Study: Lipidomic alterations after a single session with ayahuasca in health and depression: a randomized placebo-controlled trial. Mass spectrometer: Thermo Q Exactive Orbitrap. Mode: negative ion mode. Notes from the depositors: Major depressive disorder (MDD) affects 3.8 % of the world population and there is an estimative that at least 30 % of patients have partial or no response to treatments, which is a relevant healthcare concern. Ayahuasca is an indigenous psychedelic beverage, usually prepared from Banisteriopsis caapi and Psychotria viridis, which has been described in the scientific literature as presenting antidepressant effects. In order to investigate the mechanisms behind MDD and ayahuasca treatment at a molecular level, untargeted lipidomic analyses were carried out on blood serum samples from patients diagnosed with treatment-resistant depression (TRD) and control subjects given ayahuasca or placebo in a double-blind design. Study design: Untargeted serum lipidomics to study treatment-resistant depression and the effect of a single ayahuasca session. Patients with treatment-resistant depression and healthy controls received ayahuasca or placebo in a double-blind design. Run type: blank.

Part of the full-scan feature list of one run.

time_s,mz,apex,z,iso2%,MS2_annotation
448,417.3225,2.1e8,1,4,
448,393.2781,2.9e7,1,31,
448,403.3068,6.2e6,1,4,
449,317.0371,9.9e5,1,15,
450,441.2632,1.5e7,1,-,
450,380.0327,7.6e5,-,-,C16H9F3N3O3S-
450,355.0108,4.9e5,1,-,
451,489.2479,1.4e6,1,34,
451,540.3214,8.0e5,1,14,
451,618.2990,7.8e5,1,-,
451,591.2803,7.0e5,1,-,
451,112.9857,1.5e6,-,-,
452,519.2792,1.5e6,1,7,
456,146.9660,1.6e7,-,-,
457,167.9318,2.5e6,-,-,
460,169.9289,8.2e5,-,-,
463,313.9312,1.3e6,-,-,
463,288.9092,7.4e5,-,-,
481,546.2593,2.2e6,1,-,
481,124.9915,1.4e6,-,-,
483,279.9181,4.9e5,-,-,
485,521.2375,7.3e5,-,-,
488,761.5819,1.6e6,1,-,
488,311.2957,6.1e5,1,-,
489,491.2441,1.1e6,-,-,
489,844.6086,1.1e6,1,-,PC 36:2; C44H84NO8P [M+CH3COO]-
490,279.9180,9.5e5,-,-,C2F6NO4S2-
491,124.9915,1.8e6,-,-,
494,124.9914,1.8e6,-,-,
498,279.9180,6.8e5,-,-,
499,137.0275,4.7e5,-,-,
502,279.2331,5.4e5,-,-,
503,468.2820,5.2e7,1,6,
503,441.2634,3.1e7,1,-,
503,489.2477,2.7e6,-,-,
503,519.2403,1.7e6,1,-,
503,547.3132,8.6e5,-,-,
503,465.5769,4.6e5,1,-,
504,437.2769,5.5e5,-,-,
506,479.2244,2.4e6,1,36,
507,443.2479,1.4e7,1,9,
507,519.2793,5.3e6,1,-,
507,506.2433,1.9e6,1,14,
507,503.2145,1.7e6,1,16,
507,482.2243,4.5e5,-,-,
509,281.2488,7.4e5,-,-,
509,563.2351,5.7e5,-,-,
509,459.3283,5.2e5,-,-,
509,840.5767,5.0e5,-,-,
515,279.9181,1.7e6,-,-,
515,775.6135,6.5e5,-,-,
515,684.5977,5.2e5,-,-,
516,390.3128,2.5e6,-,-,
516,661.5262,1.0e6,1,-,
516,686.5688,5.4e5,-,-,
516,337.2361,4.9e5,-,-,
520,445.3539,7.1e6,1,4,
520,421.3096,5.9e5,-,-,
522,453.2890,1.3e6,-,-,
522,683.5947,1.0e6,-,-,
522,465.3520,7.9e5,1,-,
522,853.5897,5.9e5,-,-,
522,515.2815,4.7e5,-,-,
523,466.3098,9.4e7,-,-,
523,389.3096,9.7e6,-,-,
523,405.2864,7.9e6,1,3,
523,124.9914,2.3e6,-,-,
523,465.3424,2.0e6,1,-,
523,689.5584,1.5e6,-,-,
523,639.2647,1.3e6,1,-,
523,544.2867,9.8e5,-,-,
523,353.0137,8.6e5,-,-,
523,465.5753,5.5e5,-,-,
523,423.3844,4.7e5,-,-,
523,556.3044,1.1e6,1,-,
523,365.2665,6.2e5,-,-,
524,443.2601,1.1e7,1,5,
524,591.2802,7.1e6,1,44,
524,372.3041,9.8e5,-,-,
524,539.3254,9.0e5,-,-,
524,490.2511,7.6e5,-,-,
524,531.2853,7.1e5,1,-,
524,509.3527,4.8e5,-,-,
525,618.2991,6.8e6,1,20,
525,396.3483,2.0e6,1,-,
525,479.3227,1.1e6,-,-,
525,641.2623,6.4e5,1,-,
525,137.0275,5.0e5,-,-,
525,602.3103,4.5e5,-,-,
527,483.2639,9.8e5,-,-,
527,601.3092,9.6e5,-,-,
527,496.3129,9.3e5,-,-,
528,465.3078,2.7e8,-,-,
528,451.2923,1.7e7,1,-,
528,493.3388,5.0e6,1,-,
528,468.3085,4.5e6,-,-,
528,463.0129,1.1e6,-,-,
528,690.5611,7.9e5,-,-,
528,538.9994,7.5e5,-,-,
528,669.2964,1.8e6,1,-,
